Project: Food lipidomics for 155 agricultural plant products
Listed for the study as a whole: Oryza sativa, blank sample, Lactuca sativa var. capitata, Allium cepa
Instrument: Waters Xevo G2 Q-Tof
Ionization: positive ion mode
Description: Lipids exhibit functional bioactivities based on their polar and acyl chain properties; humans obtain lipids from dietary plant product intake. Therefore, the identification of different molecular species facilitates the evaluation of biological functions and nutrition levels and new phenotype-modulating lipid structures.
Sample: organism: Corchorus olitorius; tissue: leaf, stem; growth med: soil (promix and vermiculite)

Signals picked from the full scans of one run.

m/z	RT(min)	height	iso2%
155.1065	0.05	4.6e2	-
144.9780	0.06	4.0e2	-
171.1562	0.07	3.8e2	-
147.9322	0.08	8.6e2	-
149.9278	0.10	6.7e2	-
171.1522	0.11	7.9e2	-
146.9775	0.12	3.5e2	-
182.9879	0.12	4.9e2	-
190.9591	0.13	7.0e2	-
183.1418	0.13	3.4e2	-
188.9631	0.14	4.8e2	-
171.1470	0.14	5.7e2	-
170.1284	0.15	8.0e2	-
188.9549	0.15	4.6e2	-
149.0157	0.16	4.5e2	-
128.1088	0.16	3.4e2	-
170.1219	0.18	3.9e2	-
196.9979	0.18	4.8e2	-
114.0920	0.18	3.4e2	-
188.9598	0.19	5.9e2	-
111.0916	0.20	4.1e2	-
258.1235	0.21	3.4e2	-
197.0006	0.22	5.2e2	-
149.0226	0.22	3.4e2	-
365.0932	0.22	6.7e2	-
867.2231	0.23	4.1e2	-
641.1936	0.24	4.6e2	-
559.1540	0.24	3.8e2	-
128.1067	0.24	3.6e2	-
184.0825	0.24	1.1e3	-
203.1120	0.24	4.7e2	-
304.0519	0.24	4.0e2	-
111.0878	0.24	3.5e2	-
319.1433	0.24	3.4e2	-
188.9626	0.25	5.1e2	-
165.0542	0.25	4.1e2	-
156.1361	0.25	4.1e2	-
245.0067	0.25	3.7e2	-
118.0868	0.26	1.3e3	-
425.1543	0.26	1.3e3	-
145.0495	0.26	8.6e2	-
415.1191	0.26	7.0e2	-
122.9258	0.26	6.6e2	-
333.1624	0.26	5.7e2	-
176.9362	0.26	4.7e2	-
244.9999	0.26	4.5e2	-
180.0881	0.26	4.4e2	-
433.1420	0.26	4.1e2	-
341.1417	0.27	7.2e2	-
171.1460	0.27	6.8e2	-
163.0609	0.27	6.0e2	-
184.1728	0.27	5.1e2	-
170.0640	0.27	4.3e2	-
360.1466	0.27	4.1e2	-
195.1257	0.27	4.1e2	-
503.0383	0.27	3.9e2	-
158.1601	0.27	3.8e2	-
127.0407	0.28	9.4e2	-
317.1015	0.28	6.8e2	-
623.1846	0.28	5.4e2	-
155.1580	0.28	4.4e2	-
189.0979	0.28	3.9e2	-
130.1596	0.29	9.1e2	-
151.0986	0.29	3.8e2	-
389.1654	0.30	6.4e2	-
538.2277	0.30	4.5e2	-
135.1037	0.30	4.3e2	-
235.0845	0.31	1.2e3	-
224.0749	0.31	9.2e2	-
207.1407	0.31	8.4e2	-
295.1076	0.31	6.4e2	-
382.0824	0.31	5.6e2	-
209.0845	0.31	4.8e2	-
504.1930	0.31	3.9e2	-
427.1759	0.31	3.8e2	-
291.0855	0.32	1.3e3	-
155.1075	0.32	7.0e2	-
143.0359	0.32	6.8e2	-
172.1358	0.32	5.9e2	-
207.0528	0.32	5.2e2	-
139.0432	0.32	4.4e2	-
193.1470	0.32	3.6e2	-
203.0557	0.32	1.2e3	-
202.1225	0.32	9.2e2	-
289.0731	0.32	6.9e2	-
211.1356	0.32	6.2e2	-
231.0919	0.32	5.5e2	-
209.0793	0.32	5.2e2	-
207.1608	0.32	5.1e2	-
457.2211	0.32	4.6e2	-
466.1029	0.32	3.8e2	-
503.1910	0.32	1.2e3	-
225.1491	0.32	1.2e3	-
207.0485	0.32	7.4e2	-
247.0425	0.32	7.4e2	-
415.1708	0.32	5.7e2	-
163.0384	0.32	5.6e2	-
300.2861	0.32	5.4e2	-
183.1031	0.32	5.2e2	-
136.0642	0.32	4.4e2	-
149.0237	0.32	3.9e2	-
487.1766	0.32	3.7e2	-
301.0347	0.32	3.7e2	-
197.1536	0.32	3.4e2	-
505.2030	0.33	9.5e2	-
209.1553	0.33	7.9e2	-
224.0775	0.33	7.9e2	-
199.1281	0.33	6.7e2	-
161.0459	0.33	4.4e2	-
357.1358	0.33	4.0e2	-
481.1654	0.33	3.7e2	-
167.1076	0.33	3.6e2	-
284.1348	0.33	3.5e2	-
268.1006	0.33	4.9e2	-
251.1294	0.33	4.4e2	-
355.1752	0.34	1.6e3	-
419.0975	0.34	9.1e2	-
579.1454	0.34	8.8e2	-
202.1255	0.34	7.9e2	-
499.1279	0.34	7.4e2	-
316.2886	0.34	5.6e2	-
111.0905	0.34	4.8e2	-
269.1380	0.34	4.4e2	-
315.1842	0.34	4.0e2	-
199.1693	0.34	3.8e2	-
171.1036	0.34	3.4e2	-
268.1076	0.34	7.1e2	-
190.9558	0.34	5.7e2	-
239.1335	0.34	4.3e2	-
135.1173	0.35	7.8e2	-
190.9600	0.35	6.9e2	-
465.2294	0.35	4.5e2	-
484.2755	0.35	4.4e2	-
179.1467	0.35	4.1e2	-
287.0588	0.35	3.6e2	-
355.1701	0.35	1.5e3	-
171.1489	0.35	1.3e3	-
227.1673	0.35	7.0e2	-
484.2640	0.35	6.9e2	-
746.2720	0.35	4.2e2	-
335.1954	0.36	8.6e2	-
135.1196	0.36	7.9e2	-
163.1351	0.36	4.9e2	-
355.1066	0.36	4.2e2	-
195.1038	0.36	3.4e2	-
170.1323	0.37	4.9e2	-
188.9585	0.37	6.3e2	-
341.1371	0.37	5.2e2	-
300.2887	0.37	4.8e2	-
170.1282	0.37	4.6e2	-
207.1581	0.37	4.1e2	-
231.0675	0.38	5.8e2	-
442.2664	0.38	5.3e2	-
226.1843	0.38	5.3e2	-
271.1853	0.38	4.3e2	-
181.1091	0.38	3.4e2	-
620.3199	0.39	4.6e2	-
226.1458	0.39	4.5e2	-
180.1020	0.40	1.6e3	-
213.1108	0.40	5.9e2	-
149.9293	0.41	9.7e2	-
355.0890	0.41	4.0e2	-
335.1909	0.41	8.6e2	-
197.1549	0.41	4.4e2	-
169.1310	0.42	3.7e2	-
335.1993	0.42	9.9e2	-
170.1258	0.42	7.2e2	-
619.3092	0.42	4.6e2	-
128.1073	0.42	4.4e2	-
535.1977	0.42	3.8e2	-
228.1957	0.43	7.0e2	-
177.0543	0.43	5.2e2	-
226.1789	0.43	4.9e2	-
190.9564	0.43	6.8e2	-
147.9333	0.43	6.2e2	-
195.1394	0.43	5.1e2	-
746.2746	0.43	4.4e2	-
181.1227	0.44	7.6e2	-
535.1911	0.44	5.1e2	-
179.1403	0.44	4.9e2	-
517.1876	0.44	4.5e2	-
155.9738	0.44	6.4e2	-
188.9560	0.45	5.5e2	-
197.0008	0.45	4.5e2	-
170.1302	0.46	6.2e2	-
746.2852	0.47	7.7e2	-
144.9822	0.47	6.4e2	-
251.1733	0.47	4.1e2	-
147.9313	0.47	6.8e2	-
171.1521	0.48	1.0e3	-
177.0557	0.48	4.1e2	-
499.1265	0.48	4.1e2	-
149.0243	0.49	5.9e2	-
155.9763	0.49	4.3e2	-
113.0583	0.51	4.5e2	-
207.1638	0.51	3.9e2	-
171.1492	0.51	7.1e2	-
118.0825	0.52	6.8e2	-
199.1816	0.52	4.7e2	-
182.9865	0.52	8.2e2	-
169.1295	0.52	3.8e2	-
177.0488	0.52	3.8e2	-
188.9564	0.53	6.6e2	-
197.1533	0.53	4.3e2	-
228.1961	0.54	4.9e2	-
190.9593	0.54	6.6e2	-
323.1293	0.55	7.7e2	-
499.1237	0.55	3.6e2	-
329.0036	0.55	4.4e2	-
149.9273	0.56	5.7e2	-
182.9871	0.57	6.5e2	-
635.3453	0.58	1.3e3	-
144.9828	0.60	5.7e2	-
249.2096	0.61	1.0e3	-
155.9699	0.61	5.3e2	-
111.0921	0.61	5.2e2	-
173.1539	0.61	3.7e2	-
268.1918	0.61	7.7e2	-
636.3464	0.61	5.4e2	-
170.1266	0.63	3.9e2	-
285.2417	0.63	4.0e2	-
197.0039	0.64	4.2e2	-
196.9976	0.64	4.5e2	-
623.3511	0.64	3.6e2	-
149.9313	0.65	8.5e2	-
141.9583	0.65	3.5e2	-
225.1952	0.65	8.2e2	-
270.2019	0.65	4.0e2	-
635.3578	0.66	7.3e2	-
181.1269	0.67	4.1e2	-
213.1490	0.67	6.7e2	-
169.1325	0.67	3.9e2	-
190.9623	0.67	3.9e2	-
271.1408	0.68	4.1e2	-
269.2052	0.68	1.3e3	-
144.9811	0.68	3.4e2	-
636.3525	0.69	5.0e2	-
155.9735	0.69	3.8e2	-
188.9593	0.69	6.6e2	-
170.1279	0.69	5.3e2	-
199.1686	0.70	3.7e2	-
149.9278	0.71	8.7e2	-
111.0888	0.71	3.8e2	-
225.1984	0.72	5.1e2	-
636.3442	0.72	3.6e2	-
654.3347	0.73	1.5e3	-
637.3288	0.73	7.1e2	-
639.3641	0.73	4.1e2	-
288.2901	0.74	1.1e3	-
181.1221	0.74	7.1e2	-
146.9810	0.74	4.3e2	-
267.1856	0.74	1.2e3	-
190.9567	0.74	7.2e2	-
248.1220	0.74	3.6e2	-
197.0001	0.74	3.6e2	-
149.9330	0.75	6.7e2	-
659.2903	0.75	4.4e2	-
111.0866	0.76	5.8e2	-
188.9634	0.76	5.6e2	-
182.9847	0.76	4.6e2	-
155.1096	0.76	3.9e2	-
199.1711	0.76	5.6e2	-
128.1069	0.77	1.0e3	-
655.3242	0.78	5.4e2	-
268.1932	0.79	1.3e3	-
188.9565	0.79	6.3e2	-
282.2808	0.79	4.5e2	-
114.0891	0.80	3.7e2	-
268.1880	0.81	1.2e3	-
258.1092	0.82	4.5e2	-
128.1049	0.82	5.3e2	-
197.0005	0.82	3.5e2	-
144.9832	0.83	5.2e2	-
149.9288	0.83	6.5e2	-
190.9594	0.83	5.0e2	-
170.1289	0.85	7.8e2	-
190.9551	0.85	6.8e2	-
655.3265	0.85	4.4e2	-
155.9761	0.86	3.9e2	-
111.0946	0.86	3.5e2	-
294.2190	0.87	7.9e2	-
199.1689	0.87	3.8e2	-
227.1639	0.88	4.6e2	-
188.9566	0.88	1.1e3	-
267.1865	0.88	1.0e3	-
282.2831	0.88	6.3e2	-
275.2020	0.89	1.2e3	-
144.9863	0.89	6.3e2	-
149.0237	0.89	4.1e2	-
349.1411	0.91	5.5e2	-
144.9826	0.91	4.9e2	-
181.1218	0.91	6.0e2	-
244.2643	0.91	4.8e2	-
149.9319	0.92	7.6e2	-
135.1175	0.92	3.9e2	-
199.1710	0.93	4.8e2	-
188.9595	0.94	7.2e2	-
128.1043	0.94	6.5e2	-
329.1650	0.94	4.0e2	-
227.1656	0.95	1.3e3	-
190.9608	0.95	4.9e2	-
244.2642	0.96	6.7e2	-
190.9584	0.97	7.2e2	-
294.2094	0.98	1.5e3	-
277.1782	0.98	4.6e2	-
169.1353	0.99	4.6e2	-
295.2138	1.00	3.6e2	-
171.1495	1.01	9.8e2	-
149.0273	1.01	3.6e2	-
221.1158	1.02	1.4e3	-
277.1834	1.02	4.3e2	-
277.1729	1.03	4.4e2	-
295.2182	1.03	3.8e2	-
170.1298	1.05	6.4e2	-
197.0063	1.05	4.3e2	-
279.1595	1.06	3.5e2	-
221.1176	1.06	1.3e3	-
111.0933	1.06	3.6e2	-
499.1269	1.07	4.6e2	-
149.9282	1.07	5.0e2	-
169.1313	1.08	4.0e2	-
144.9850	1.08	4.2e2	-
155.9775	1.08	3.4e2	-
144.9811	1.10	4.8e2	-
199.1723	1.12	4.6e2	-
129.0985	1.12	3.5e2	-
170.1290	1.12	6.3e2	-
171.1509	1.12	5.7e2	-
149.0196	1.12	3.7e2	-
190.9505	1.13	6.1e2	-
155.9750	1.13	3.9e2	-
158.1551	1.13	3.8e2	-
599.4161	1.13	3.5e2	-
169.1326	1.14	3.6e2	-
144.9846	1.15	3.7e2	-
128.1090	1.15	3.6e2	-
188.9570	1.16	5.9e2	-
114.0921	1.17	4.4e2	-
374.2565	1.17	3.7e2	-
190.9577	1.18	8.4e2	-
195.1233	1.18	4.6e2	-
149.9323	1.18	8.4e2	-
599.4027	1.19	3.5e2	-
171.1477	1.21	6.5e2	-
111.0897	1.21	4.8e2	-
601.4151	1.21	3.4e2	-
391.2647	1.21	4.6e2	-
302.3090	1.21	3.9e2	-
325.1434	1.22	3.8e2	-
188.9620	1.23	6.1e2	-
277.2166	1.23	8.1e2	-
199.1694	1.24	5.2e2	-
293.2050	1.25	4.5e2	-
155.9734	1.26	4.6e2	-
163.1336	1.27	3.4e2	-
316.3202	1.27	5.6e2	-
185.1213	1.27	3.6e2	-
149.9308	1.28	9.2e2	-
822.7857	1.28	7.1e2	-
265.1477	1.28	3.4e2	-
128.1074	1.28	3.6e2	-
111.0967	1.28	3.4e2	-
199.1707	1.29	6.3e2	-
170.1290	1.29	6.6e2	-
188.9621	1.29	5.4e2	-
822.1192	1.30	6.4e2	-
144.9799	1.30	5.3e2	-
280.1625	1.30	8.8e2	-
167.0327	1.31	5.9e2	-
191.0689	1.31	4.5e2	-
324.2226	1.31	6.7e2	-
190.9599	1.31	6.6e2	-
209.0791	1.32	1.4e3	-
267.1713	1.32	5.4e2	-
822.4542	1.33	7.9e2	-
206.0931	1.33	4.2e2	-
111.0955	1.33	4.2e2	-
518.3167	1.34	7.6e2	-
317.2907	1.35	1.1e3	-
694.3995	1.35	4.7e2	-
191.0741	1.35	4.3e2	-
227.2051	1.35	4.1e2	-
316.3197	1.35	3.9e2	-
171.1475	1.35	6.9e2	-
383.2570	1.35	4.1e2	-
518.3303	1.36	8.5e2	-
601.4225	1.36	5.1e2	-
213.1883	1.36	3.4e2	-
301.1395	1.36	4.3e2	-
169.1320	1.37	5.0e2	-
258.2778	1.37	4.3e2	-
158.1573	1.37	3.9e2	-
170.1298	1.39	9.3e2	-
171.1510	1.39	8.1e2	-
258.2826	1.39	5.1e2	-
147.9371	1.39	4.7e2	-
197.0019	1.39	3.5e2	-
316.3211	1.41	5.4e2	-
619.4376	1.41	4.5e2	-
144.9828	1.41	4.2e2	-
